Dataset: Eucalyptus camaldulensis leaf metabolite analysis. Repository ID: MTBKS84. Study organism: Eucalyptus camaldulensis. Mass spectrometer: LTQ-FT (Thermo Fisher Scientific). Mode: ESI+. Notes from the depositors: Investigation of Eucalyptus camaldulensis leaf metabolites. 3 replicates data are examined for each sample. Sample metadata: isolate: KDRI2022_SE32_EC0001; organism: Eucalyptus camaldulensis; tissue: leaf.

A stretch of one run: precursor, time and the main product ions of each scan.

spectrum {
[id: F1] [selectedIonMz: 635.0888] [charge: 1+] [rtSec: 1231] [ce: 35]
peak	ProductMz	int
1	221.117	6
2	259.143	12
3	277.055	100
4	297.030	6
5	303.016	21
6	307.084	7
7	315.034	12
8	320.993	18
9	397.253	7
10	474.311	5
11	598.979	6
12	616.961	34
}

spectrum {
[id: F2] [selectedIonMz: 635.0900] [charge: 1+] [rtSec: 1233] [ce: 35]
peak	ProductMz	int
1	221.144	6
2	259.105	11
3	277.162	100
4	297.067	6
5	303.065	24
6	306.979	6
7	315.165	13
8	320.970	17
9	397.287	7
10	415.300	5
11	474.285	6
12	598.887	5
13	617.044	36
}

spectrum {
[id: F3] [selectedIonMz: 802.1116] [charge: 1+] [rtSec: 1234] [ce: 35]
peak	ProductMz	int
1	259.077	11
2	277.062	100
3	303.064	64
4	320.907	22
5	447.028	6
6	464.962	41
7	482.239	4
8	483.036	14
9	766.796	57
10	784.017	9
11	784.937	25
}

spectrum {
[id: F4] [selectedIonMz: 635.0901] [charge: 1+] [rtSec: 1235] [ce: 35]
peak	ProductMz	int
1	221.058	10
2	259.066	10
3	277.175	100
4	297.120	6
5	303.154	17
6	307.060	12
7	315.153	11
8	320.979	15
9	397.263	12
10	415.265	7
11	473.111	5
12	474.249	5
13	598.919	4
14	617.081	31
}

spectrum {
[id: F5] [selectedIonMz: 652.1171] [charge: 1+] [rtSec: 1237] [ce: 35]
peak	ProductMz	int
1	412.072	43
2	413.239	28
3	440.292	71
4	460.175	29
5	487.408	32
6	493.183	25
7	500.920	73
8	504.087	30
9	529.275	29
10	541.932	28
11	562.349	32
12	590.308	30
13	606.129	51
14	620.217	75
15	625.335	78
16	633.253	100
17	634.128	75
18	635.484	40
}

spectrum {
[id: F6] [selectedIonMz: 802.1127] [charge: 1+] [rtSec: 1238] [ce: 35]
peak	ProductMz	int
1	259.155	12
2	277.073	100
3	303.140	64
4	321.096	17
5	447.124	6
6	464.994	42
7	483.038	14
8	766.809	59
9	784.125	14
10	784.934	22
}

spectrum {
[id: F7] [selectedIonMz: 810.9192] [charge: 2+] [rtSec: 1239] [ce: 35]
peak	ProductMz	int
1	665.792	7
2	666.535	8
3	679.787	28
4	680.492	26
5	722.323	7
6	723.084	7
7	727.688	6
8	736.585	100
9	737.457	8
10	787.836	10
11	788.567	8
12	793.196	8
13	1065.500	7
14	1164.501	16
15	1165.540	9
16	1221.548	7
17	1222.544	5
}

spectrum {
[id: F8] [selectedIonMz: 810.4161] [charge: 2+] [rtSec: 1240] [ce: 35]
peak	ProductMz	int
1	666.060	17
2	680.023	51
3	680.960	6
4	722.688	15
5	727.685	5
6	736.557	100
7	737.414	11
8	788.135	19
9	793.158	7
10	1065.513	8
11	1164.498	19
12	1165.558	10
13	1221.631	8
}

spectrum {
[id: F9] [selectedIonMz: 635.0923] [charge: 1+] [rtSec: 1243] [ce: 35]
peak	ProductMz	int
1	221.118	5
2	259.050	11
3	277.051	100
4	297.072	6
5	303.036	20
6	315.118	10
7	321.088	15
8	397.237	6
9	415.362	4
10	474.280	5
11	598.943	5
12	617.041	34
}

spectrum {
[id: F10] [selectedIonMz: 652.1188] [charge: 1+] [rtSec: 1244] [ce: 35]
peak	ProductMz	int
1	195.169	21
2	277.070	14
3	349.164	11
4	398.109	11
5	431.339	12
6	432.130	10
7	439.450	19
8	440.296	18
9	490.385	16
10	491.895	13
11	519.212	18
12	578.398	10
13	606.291	11
14	620.452	23
15	625.263	19
16	633.534	14
17	634.299	100
18	635.298	27
}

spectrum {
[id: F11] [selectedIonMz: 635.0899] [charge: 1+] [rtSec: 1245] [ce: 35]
peak	ProductMz	int
1	221.083	10
2	259.036	12
3	277.069	100
4	297.099	6
5	303.080	19
6	315.169	12
7	321.039	15
8	397.221	8
9	415.335	5
10	474.227	6
11	598.885	4
12	617.017	30
}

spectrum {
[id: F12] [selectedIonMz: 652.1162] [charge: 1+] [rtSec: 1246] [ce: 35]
peak	ProductMz	int
1	279.198	21
2	381.232	29
3	408.294	35
4	438.535	23
5	440.300	48
6	489.444	26
7	490.303	63
8	501.282	20
9	527.588	22
10	532.701	20
11	533.855	55
12	608.511	20
13	620.295	44
14	625.475	52
15	633.312	31
16	634.403	100
17	635.257	41
18	643.207	32
}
